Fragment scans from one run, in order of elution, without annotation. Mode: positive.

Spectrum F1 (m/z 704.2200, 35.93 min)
184.013[1000]
371.167[216]
373.166[181]
431.150[288]
446.302[173]
447.217[374]
563.607[419]
669.221[505]
685.765[170]
686.670[704]

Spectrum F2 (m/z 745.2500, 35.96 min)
184.073[1000]
185.077[131]
269.267[55]
317.062[56]
370.181[67]
461.199[104]
562.457[64]
571.146[67]
630.130[56]
705.249[56]

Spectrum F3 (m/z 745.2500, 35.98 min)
184.065[714]
604.525[631]
613.712[271]
621.648[282]
647.505[800]
685.646[411]
686.557[516]
726.626[295]
727.605[1000]
728.529[458]

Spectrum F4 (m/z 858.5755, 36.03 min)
95.086[23]
110.021[43]
120.966[193]
184.073[319]
207.998[1000]
408.422[21]
487.221[69]
651.535[169]
673.516[335]
771.490[579]

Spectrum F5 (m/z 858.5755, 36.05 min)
207.960[102]
651.527[138]
672.818[51]
673.535[1000]
674.458[28]
760.603[62]
770.546[28]
771.516[766]
772.367[43]
840.543[101]

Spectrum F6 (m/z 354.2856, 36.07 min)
103.001[1000]
175.020[722]
267.028[69]
309.274[43]
336.245[102]
337.169[326]

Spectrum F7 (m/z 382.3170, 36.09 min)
103.049[1000]
175.073[635]
294.315[38]
324.395[61]
337.303[257]
345.080[39]
346.281[44]
347.275[62]
364.293[322]
365.353[133]

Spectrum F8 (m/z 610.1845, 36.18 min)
149.045[156]
221.084[277]
239.095[123]
281.052[152]
285.010[286]
299.062[165]
355.070[1000]
400.985[122]
415.037[89]
418.996[69]

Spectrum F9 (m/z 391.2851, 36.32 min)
113.082[349]
148.983[999]
166.994[210]
233.179[22]
261.006[236]
279.148[1000]
346.330[24]
373.291[71]

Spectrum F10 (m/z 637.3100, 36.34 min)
337.024[23]
393.087[64]
525.181[255]
581.244[1000]
637.306[322]

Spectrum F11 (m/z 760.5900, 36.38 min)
183.973[1000]
280.994[93]
429.164[59]
431.019[71]
503.156[62]
505.081[161]
506.074[58]
575.517[325]
742.586[76]
760.599[65]

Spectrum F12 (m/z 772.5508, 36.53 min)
183.981[1000]
184.821[36]
587.480[53]
589.567[37]
631.528[85]
713.574[150]
714.582[30]
729.477[27]
754.555[169]
755.515[36]

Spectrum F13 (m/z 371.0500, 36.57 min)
116.968[152]
159.015[29]
192.898[21]
195.036[1000]
268.951[88]
310.998[101]
329.008[113]
353.044[46]
371.055[59]

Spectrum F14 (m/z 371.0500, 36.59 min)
128.957[107]
146.974[87]
194.991[224]
241.077[97]
259.114[374]
294.962[113]
311.100[74]
328.979[1000]
353.015[257]
355.041[400]

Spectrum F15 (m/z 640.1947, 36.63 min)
281.004[1000]
297.030[820]
355.027[768]
371.118[872]
455.362[694]
583.328[787]
584.331[708]
594.527[523]
595.367[932]
621.769[561]

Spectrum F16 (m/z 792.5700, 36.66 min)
95.086[50]
97.102[54]
184.073[1000]
195.003[305]
423.069[51]
465.235[148]
509.202[161]
574.031[53]
606.560[76]
607.559[327]

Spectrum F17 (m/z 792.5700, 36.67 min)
457.243[21]
605.573[115]
606.662[149]
607.565[1000]
608.571[26]
620.581[60]
651.571[88]
729.251[35]
774.522[89]
775.397[60]

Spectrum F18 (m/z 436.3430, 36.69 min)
98.984[477]
99.045[42]
100.112[1000]
149.023[354]
161.900[44]
210.951[66]
259.779[50]
264.269[89]
324.234[183]
349.774[53]

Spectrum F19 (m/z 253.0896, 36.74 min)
139.108[72]
169.052[104]
193.053[126]
194.999[794]
197.109[88]
207.214[180]
210.913[848]
217.196[176]
235.124[1000]
235.738[88]

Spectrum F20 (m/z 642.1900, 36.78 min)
280.951[532]
283.118[363]
370.918[382]
373.150[529]
538.165[373]
539.185[479]
579.381[479]
597.096[951]
607.370[483]
624.452[1000]

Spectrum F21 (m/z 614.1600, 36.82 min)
282.956[155]
297.121[107]
298.978[115]
301.064[103]
357.021[293]
359.163[142]
373.114[163]
551.362[102]
595.634[110]
597.017[1000]

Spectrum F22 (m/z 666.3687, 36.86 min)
215.143[36]
223.052[57]
271.206[66]
279.115[98]
335.177[93]
433.154[87]
453.124[109]
509.185[429]
565.248[102]
621.311[1000]

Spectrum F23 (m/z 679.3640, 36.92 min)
184.061[179]
477.500[322]
575.205[734]
593.267[202]
605.420[255]
619.205[289]
643.019[259]
660.817[368]
661.526[1000]
662.382[722]

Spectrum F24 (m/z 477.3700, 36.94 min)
395.378[38]
403.274[37]
414.281[100]
417.288[124]
419.322[47]
431.360[125]
432.285[1000]
459.344[444]
460.287[213]
469.112[37]

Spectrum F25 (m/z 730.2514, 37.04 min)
184.036[233]
355.048[341]
371.060[444]
429.117[577]
445.090[1000]
519.074[194]
589.533[753]
667.189[246]
670.515[115]
712.370[131]

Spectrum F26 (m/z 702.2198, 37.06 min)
183.989[295]
364.289[371]
445.307[252]
517.622[299]
626.647[334]
644.469[411]
657.472[253]
667.108[280]
684.638[1000]
685.494[715]

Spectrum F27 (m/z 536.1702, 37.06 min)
149.045[551]
167.055[128]
221.084[122]
223.064[100]
281.051[751]
299.062[1000]
341.018[85]
344.977[254]
359.029[159]
415.037[430]

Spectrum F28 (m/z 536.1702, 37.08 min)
281.013[240]
503.120[385]
517.789[34]
519.106[1000]
519.820[47]

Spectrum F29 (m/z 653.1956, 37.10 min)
341.360[379]
447.184[847]
468.471[368]
576.903[350]
593.473[570]
597.463[579]
608.588[335]
635.703[1000]
636.814[629]
644.630[336]

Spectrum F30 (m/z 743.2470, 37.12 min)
431.416[174]
433.238[1000]
459.362[89]
602.472[140]
645.736[298]
683.621[334]
684.698[223]
698.187[116]
725.052[230]
725.737[417]

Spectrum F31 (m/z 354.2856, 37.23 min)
103.094[1000]
175.071[702]
267.026[63]
309.307[24]
336.309[105]
337.253[336]

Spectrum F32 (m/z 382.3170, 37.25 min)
103.049[1000]
139.044[28]
175.040[528]
290.129[23]
325.092[29]
337.201[268]
341.352[30]
346.294[25]
364.298[331]
365.278[105]

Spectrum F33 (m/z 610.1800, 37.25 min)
149.045[100]
221.085[215]
239.095[102]
281.052[107]
285.010[158]
299.062[151]
355.070[1000]
400.985[67]
415.037[91]
418.996[49]

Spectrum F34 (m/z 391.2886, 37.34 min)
113.073[348]
148.983[930]
167.024[193]
261.005[258]
279.115[1000]
279.875[28]
335.292[20]
373.379[54]

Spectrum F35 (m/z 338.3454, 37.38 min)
212.163[64]
240.229[98]
254.232[55]
278.135[109]
279.194[108]
293.066[307]
303.337[380]
320.268[387]
321.328[1000]
322.151[72]

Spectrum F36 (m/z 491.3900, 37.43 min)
401.079[107]
403.015[351]
410.264[170]
428.316[151]
431.305[107]
433.331[148]
435.240[92]
446.390[279]
473.367[1000]
474.204[306]

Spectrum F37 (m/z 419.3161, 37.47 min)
85.088[146]
113.072[38]
127.057[456]
141.056[71]
148.952[189]
261.058[145]
275.043[1000]
289.104[151]
293.118[178]
401.235[55]

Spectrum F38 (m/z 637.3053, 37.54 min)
337.024[79]
393.087[168]
469.117[60]
525.180[418]
581.243[1000]
637.305[177]

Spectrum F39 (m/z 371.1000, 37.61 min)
116.968[153]
159.015[26]
192.898[22]
195.036[1000]
268.951[76]
285.010[120]
310.998[103]
329.008[110]
353.045[41]
355.071[136]

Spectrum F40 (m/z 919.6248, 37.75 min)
481.276[278]
587.560[267]
594.395[421]
635.289[698]
734.634[430]
751.312[291]
832.701[1000]
859.331[599]
861.746[611]
901.598[768]

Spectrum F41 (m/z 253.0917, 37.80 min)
151.102[49]
169.070[71]
193.046[153]
195.027[680]
197.045[47]
207.122[149]
211.011[749]
217.174[167]
235.162[1000]
235.989[53]

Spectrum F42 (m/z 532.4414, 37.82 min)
100.112[1000]
187.790[59]
216.778[57]
222.073[58]
319.109[175]
348.855[61]
361.138[65]
375.173[644]
431.236[147]
503.838[71]

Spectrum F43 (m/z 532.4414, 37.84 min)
431.260[240]
433.411[583]
451.285[90]
469.349[333]
474.736[91]
486.379[83]
487.330[1000]
496.376[85]
514.413[531]
515.398[690]

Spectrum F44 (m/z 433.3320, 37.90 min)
85.081[427]
99.095[178]
127.062[794]
141.057[883]
275.078[1000]
289.140[652]
293.124[750]
307.161[524]
320.998[106]
322.929[91]

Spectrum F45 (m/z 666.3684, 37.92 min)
215.143[37]
223.052[59]
271.206[66]
279.115[96]
335.177[81]
433.154[82]
453.123[99]
509.185[426]
565.249[109]
621.311[1000]

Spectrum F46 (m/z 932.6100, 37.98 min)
380.190[394]
450.285[500]
770.886[423]
791.520[380]
845.666[862]
847.516[394]
870.429[326]
872.719[657]
896.742[566]
914.539[1000]

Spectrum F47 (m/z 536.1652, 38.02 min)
149.045[565]
167.056[126]
221.084[110]
223.064[103]
281.052[705]
299.062[1000]
341.018[91]
344.977[227]
359.029[143]
415.037[455]

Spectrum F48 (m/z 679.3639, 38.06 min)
184.071[141]
591.572[132]
619.515[246]
621.485[263]
633.547[180]
634.569[187]
636.337[129]
660.577[239]
661.580[1000]
662.588[264]

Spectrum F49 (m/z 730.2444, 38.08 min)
184.078[677]
355.128[319]
371.038[463]
429.103[1000]
445.151[975]
546.135[212]
589.601[679]
667.257[758]
711.858[211]
712.504[368]

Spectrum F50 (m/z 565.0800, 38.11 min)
335.219[54]
371.013[1000]
467.390[45]
491.390[46]
504.614[86]
505.418[79]
509.164[315]
546.574[113]
547.456[326]
548.396[128]

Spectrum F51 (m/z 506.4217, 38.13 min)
155.069[101]
408.124[69]
419.287[54]
425.160[68]
443.331[95]
447.183[57]
461.375[1000]
488.276[279]
489.340[182]
497.684[53]

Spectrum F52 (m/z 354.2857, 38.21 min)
103.039[1000]
175.010[776]
266.864[45]
309.170[38]
336.380[83]
337.161[349]

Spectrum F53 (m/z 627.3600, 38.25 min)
194.944[153]
203.119[32]
269.127[56]
341.265[1000]
343.128[48]
564.383[82]
569.265[64]
582.422[39]
609.437[65]
610.386[49]

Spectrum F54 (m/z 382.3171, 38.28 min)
103.034[1000]
175.071[535]
220.103[29]
319.139[57]
336.265[35]
337.275[235]
346.332[51]
347.340[38]
364.232[271]
365.177[62]

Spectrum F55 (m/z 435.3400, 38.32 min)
95.086[36]
98.984[1000]
109.101[58]
123.118[25]
149.023[113]
150.027[95]
151.028[29]
208.953[61]
210.950[141]
212.946[36]

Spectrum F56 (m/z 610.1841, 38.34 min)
149.045[160]
221.085[293]
239.095[127]
281.051[139]
285.010[302]
299.062[195]
355.070[1000]
400.985[114]
415.037[99]
418.996[74]

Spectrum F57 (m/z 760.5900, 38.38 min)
183.982[1000]
281.073[73]
283.025[49]
450.264[53]
503.225[48]
504.180[107]
505.092[96]
575.592[224]
619.598[59]
742.502[104]

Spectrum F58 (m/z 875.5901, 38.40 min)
690.695[1000]
691.423[205]
755.724[136]
770.528[231]
788.625[238]
790.641[153]
815.671[151]
830.584[177]
844.688[141]
857.730[314]

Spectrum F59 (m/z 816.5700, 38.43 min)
184.004[107]
361.317[54]
433.281[58]
505.269[89]
599.632[113]
629.660[52]
630.594[46]
631.641[1000]
798.612[82]
799.580[160]

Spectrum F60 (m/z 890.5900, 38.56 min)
606.159[159]
651.501[168]
705.638[1000]
801.590[117]
802.565[102]
803.563[449]
805.505[97]
854.570[94]
872.593[323]
873.509[163]

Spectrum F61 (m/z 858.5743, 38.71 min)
110.021[29]
120.966[186]
142.948[25]
184.073[169]
207.998[1000]
465.237[31]
487.222[65]
651.531[165]
673.517[380]
771.488[508]

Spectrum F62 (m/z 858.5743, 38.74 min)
208.016[87]
651.651[141]
672.627[65]
673.578[1000]
674.397[68]
691.512[38]
760.575[77]
771.646[903]
822.538[35]
840.642[131]

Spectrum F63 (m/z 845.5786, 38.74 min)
184.074[643]
185.077[52]
217.159[167]
219.174[1000]
260.166[74]
346.176[97]
505.233[80]
506.233[95]
507.236[92]
662.482[150]

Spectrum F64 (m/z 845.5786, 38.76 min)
217.123[103]
219.123[396]
346.157[163]
564.363[1000]
576.274[98]
632.315[564]
660.649[198]
688.360[97]
782.532[74]
827.633[108]

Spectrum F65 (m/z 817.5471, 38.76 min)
184.073[1000]
222.014[139]
313.273[70]
337.273[122]
339.290[149]
433.234[166]
434.237[123]
505.234[170]
506.236[162]
633.579[174]

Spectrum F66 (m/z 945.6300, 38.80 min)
219.158[440]
524.314[257]
552.343[517]
592.314[564]
714.487[293]
770.488[1000]
859.527[280]
885.648[299]
900.704[289]
927.689[318]

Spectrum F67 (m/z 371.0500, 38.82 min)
128.987[120]
146.970[73]
195.045[195]
241.074[105]
259.137[336]
295.043[112]
310.820[84]
328.980[1000]
353.115[149]
355.156[204]

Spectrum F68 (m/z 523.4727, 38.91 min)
109.016[125]
123.016[237]
137.016[189]
151.087[71]
193.142[94]
211.102[1000]
221.257[88]
239.252[971]
505.311[323]
506.277[138]

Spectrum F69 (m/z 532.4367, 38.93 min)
427.383[60]
431.187[171]
433.222[1000]
445.291[58]
451.269[52]
469.323[125]
487.278[952]
488.357[56]
514.455[375]
515.451[473]

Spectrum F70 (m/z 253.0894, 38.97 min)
123.105[60]
169.065[57]
193.046[146]
194.999[597]
197.190[81]
207.141[79]
209.123[51]
210.926[595]
217.197[62]
235.132[1000]

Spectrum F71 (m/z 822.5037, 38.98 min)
164.007[88]
184.074[121]
219.175[156]
325.153[80]
368.159[286]
386.170[171]
586.326[385]
604.336[151]
766.442[71]
822.505[1000]

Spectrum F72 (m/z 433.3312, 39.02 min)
85.099[286]
99.058[160]
127.061[592]
141.088[601]
149.032[83]
275.063[860]
289.077[1000]
293.139[200]
307.152[226]
322.974[48]

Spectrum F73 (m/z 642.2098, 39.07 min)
149.045[268]
223.063[273]
225.044[237]
237.079[1000]
281.052[366]
285.010[903]
299.062[507]
341.018[167]
355.070[984]
359.030[252]

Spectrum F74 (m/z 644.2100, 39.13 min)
355.004[138]
356.034[89]
357.016[204]
371.077[151]
372.032[107]
373.027[320]
445.063[66]
447.094[211]
595.066[1000]
609.100[162]

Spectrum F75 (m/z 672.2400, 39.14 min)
355.049[351]
356.147[252]
357.045[579]
371.079[250]
372.087[212]
373.067[515]
447.067[461]
594.338[179]
595.141[1000]
609.231[280]

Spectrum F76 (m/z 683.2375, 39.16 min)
498.406[458]
559.642[242]
602.526[202]
619.605[273]
620.553[207]
625.675[216]
629.046[202]
638.183[1000]
665.516[467]
666.460[208]

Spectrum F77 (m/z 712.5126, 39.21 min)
449.512[364]
466.076[260]
502.609[330]
527.671[323]
576.538[446]
614.471[453]
631.608[539]
649.543[632]
694.652[1000]
695.590[331]

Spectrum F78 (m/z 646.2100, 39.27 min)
357.042[171]
358.076[83]
359.139[87]
373.022[189]
374.173[134]
375.097[165]
449.108[149]
596.237[98]
597.120[1000]
611.106[188]

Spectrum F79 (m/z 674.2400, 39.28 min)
357.061[371]
358.084[150]
359.048[232]
373.101[397]
374.083[141]
375.108[232]
447.127[128]
449.152[156]
597.044[1000]
611.296[169]

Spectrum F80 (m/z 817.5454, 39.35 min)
150.079[24]
184.073[1000]
185.077[110]
195.003[75]
222.891[21]
407.871[21]
600.515[23]
601.424[21]
632.574[92]
681.993[23]

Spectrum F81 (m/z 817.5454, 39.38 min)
183.987[118]
362.343[62]
600.613[95]
631.599[138]
632.590[1000]
645.664[67]
676.666[52]
736.656[79]
799.560[163]
800.575[55]

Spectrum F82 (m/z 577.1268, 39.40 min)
221.147[425]
265.306[377]
281.133[223]
355.146[381]
414.984[353]
489.244[255]
517.326[302]
541.539[281]
558.659[520]
559.564[1000]

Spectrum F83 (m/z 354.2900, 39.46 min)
103.045[1000]
175.042[657]
266.952[381]
284.962[22]
309.197[36]
336.320[83]
337.192[349]
339.058[23]

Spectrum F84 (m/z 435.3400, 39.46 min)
95.086[45]
98.984[1000]
109.101[65]
123.117[41]
149.024[151]
150.026[117]
151.029[48]
208.953[66]
210.950[209]
212.947[42]

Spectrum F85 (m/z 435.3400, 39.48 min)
127.054[389]
141.102[664]
142.077[546]
275.264[434]
276.143[827]
277.177[947]
290.155[701]
291.130[947]
322.875[1000]
417.476[763]

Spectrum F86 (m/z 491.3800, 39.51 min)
290.058[26]
403.118[47]
431.250[25]
433.248[54]
445.336[71]
446.319[1000]
447.355[26]
455.491[30]
473.470[318]
474.304[36]

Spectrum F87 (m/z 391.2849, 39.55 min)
71.099[124]
113.064[299]
148.978[906]
166.941[187]
260.980[217]
279.075[1000]
345.965[28]
373.205[70]

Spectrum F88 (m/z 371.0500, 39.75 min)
116.968[152]
159.015[30]
192.898[23]
195.036[1000]
268.951[81]
310.998[99]
329.008[111]
353.045[44]
371.055[60]

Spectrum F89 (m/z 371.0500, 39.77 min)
129.000[68]
146.979[94]
195.010[173]
241.258[89]
259.156[276]
294.983[116]
311.024[97]
329.002[1000]
353.194[194]
355.101[491]

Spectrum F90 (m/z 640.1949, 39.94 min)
280.993[1000]
296.983[961]
298.951[345]
355.011[425]
371.082[187]
373.049[210]
583.312[206]
594.996[726]
621.662[157]
622.511[221]

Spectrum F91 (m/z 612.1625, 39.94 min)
149.045[178]
221.085[355]
239.094[135]
285.010[203]
287.006[200]
299.061[211]
301.060[135]
355.070[576]
356.071[338]
357.068[1000]

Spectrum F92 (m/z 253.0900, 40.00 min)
147.078[58]
177.070[68]
193.221[181]
195.052[861]
197.161[200]
207.201[64]
211.000[837]
211.896[48]
217.174[164]
235.188[1000]

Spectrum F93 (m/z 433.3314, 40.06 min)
85.118[240]
99.094[111]
127.084[479]
141.079[524]
148.986[154]
275.112[1000]
289.122[921]
293.269[132]
307.199[132]
320.898[48]

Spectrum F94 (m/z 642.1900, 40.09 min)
281.067[455]
283.006[365]
297.012[287]
299.052[419]
355.018[502]
357.030[233]
371.075[673]
445.153[259]
593.201[1000]
596.989[783]

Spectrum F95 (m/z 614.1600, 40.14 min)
280.984[124]
282.054[70]
283.044[149]
297.028[201]
299.028[235]
357.080[193]
359.188[67]
595.612[88]
596.924[1000]
597.641[68]

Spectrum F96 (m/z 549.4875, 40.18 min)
123.034[53]
135.104[57]
219.112[76]
237.185[408]
239.169[230]
265.226[39]
293.152[64]
475.399[53]
531.446[57]
549.481[1000]

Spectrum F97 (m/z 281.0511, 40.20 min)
123.092[63]
207.141[139]
221.073[962]
223.091[102]
225.216[67]
235.163[109]
239.142[99]
245.248[244]
263.151[1000]
264.229[68]

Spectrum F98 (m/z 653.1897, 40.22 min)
341.340[406]
369.422[202]
447.191[929]
468.488[262]
590.642[392]
595.450[257]
597.366[180]
634.715[303]
635.484[1000]
636.566[204]

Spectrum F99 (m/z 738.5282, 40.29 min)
313.355[264]
375.293[682]
476.477[215]
553.543[517]
597.548[986]
639.506[236]
675.650[351]
693.506[444]
720.522[1000]
721.729[354]

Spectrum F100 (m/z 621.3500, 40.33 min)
225.024[170]
229.050[89]
239.032[182]
281.103[56]
337.186[149]
415.178[1000]
416.177[58]
433.252[51]
509.193[106]
565.286[395]

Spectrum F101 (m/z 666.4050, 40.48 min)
215.143[52]
223.052[237]
271.206[111]
279.115[221]
335.179[67]
377.090[47]
433.154[309]
453.123[277]
509.185[468]
621.311[1000]

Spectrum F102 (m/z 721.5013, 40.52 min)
184.034[236]
549.663[72]
578.603[61]
597.545[75]
621.410[195]
622.417[1000]
623.587[96]
661.508[102]
703.417[172]
704.573[79]

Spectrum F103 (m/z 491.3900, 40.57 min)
403.108[43]
428.244[21]
431.360[28]
445.352[127]
446.325[1000]
446.973[79]
449.188[30]
455.355[30]
473.377[144]
474.651[34]

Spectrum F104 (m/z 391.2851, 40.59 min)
71.101[136]
113.060[339]
148.965[993]
167.002[218]
260.988[229]
279.152[1000]
373.274[83]

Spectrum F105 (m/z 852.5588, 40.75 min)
221.943[348]
287.054[457]
593.499[364]
667.741[322]
668.610[1000]
681.585[436]
766.646[413]
768.651[565]
795.001[739]
835.515[956]

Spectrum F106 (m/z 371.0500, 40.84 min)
116.968[149]
118.984[22]
159.015[29]
192.898[24]
195.036[1000]
268.950[88]
310.997[109]
329.008[110]
353.044[45]
371.055[63]

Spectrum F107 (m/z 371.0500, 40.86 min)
128.984[151]
146.960[129]
194.972[234]
241.044[137]
259.077[465]
294.914[98]
310.937[112]
328.927[1000]
353.076[245]
355.034[365]

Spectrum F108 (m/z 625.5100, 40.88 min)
157.041[67]
171.054[68]
269.202[83]
313.265[197]
314.263[158]
339.224[1000]
339.970[94]
369.332[81]
520.104[471]
607.426[104]

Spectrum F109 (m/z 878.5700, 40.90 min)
286.991[674]
693.682[806]
780.667[167]
791.550[1000]
792.560[177]
797.661[234]
818.497[169]
820.615[140]
860.776[962]
861.776[135]

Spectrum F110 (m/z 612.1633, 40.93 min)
149.044[54]
223.064[416]
225.043[116]
281.051[633]
285.009[147]
297.083[87]
299.062[820]
355.071[1000]
356.069[88]
357.068[253]

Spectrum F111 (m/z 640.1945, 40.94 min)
281.045[778]
297.058[809]
299.008[271]
355.054[413]
373.170[181]
455.469[128]
577.534[105]
583.371[203]
595.010[1000]
622.454[186]

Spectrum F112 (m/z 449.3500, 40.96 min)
85.090[316]
141.094[905]
142.118[555]
289.187[316]
290.136[514]
291.191[518]
307.195[267]
308.196[817]
309.184[1000]
431.406[344]

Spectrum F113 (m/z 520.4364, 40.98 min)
390.361[139]
415.194[75]
430.232[214]
439.172[142]
457.414[187]
475.266[1000]
502.358[666]
503.334[691]
504.235[139]
511.495[151]

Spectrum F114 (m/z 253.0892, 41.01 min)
169.064[138]
175.089[74]
176.999[78]
193.139[222]
195.034[661]
197.150[157]
207.226[112]
211.072[780]
217.190[220]
235.149[1000]

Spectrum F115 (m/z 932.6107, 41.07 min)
626.662[489]
627.674[1000]
672.571[787]
786.406[210]
845.650[368]
870.409[279]
872.712[347]
874.778[392]
914.648[746]
915.545[249]

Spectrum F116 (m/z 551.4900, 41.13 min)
135.069[223]
219.168[226]
237.194[761]
238.217[1000]
239.221[928]
240.235[495]
241.281[177]
476.572[200]
477.499[187]
533.455[267]

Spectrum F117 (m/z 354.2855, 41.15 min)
103.043[1000]
174.994[661]
266.958[88]
309.271[32]
336.289[83]
337.202[316]

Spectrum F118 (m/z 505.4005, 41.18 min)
136.963[99]
393.240[132]
417.122[164]
420.203[97]
445.287[210]
460.257[861]
469.382[129]
487.441[1000]
488.314[222]
497.030[170]

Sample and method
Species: Mus musculus
Mass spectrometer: LTQ Orbitrap Velos
This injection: method: lipidomics LC-MS/MS positive mode, LTQ Orbitrap Velos; material: lung; time: 1 days
Data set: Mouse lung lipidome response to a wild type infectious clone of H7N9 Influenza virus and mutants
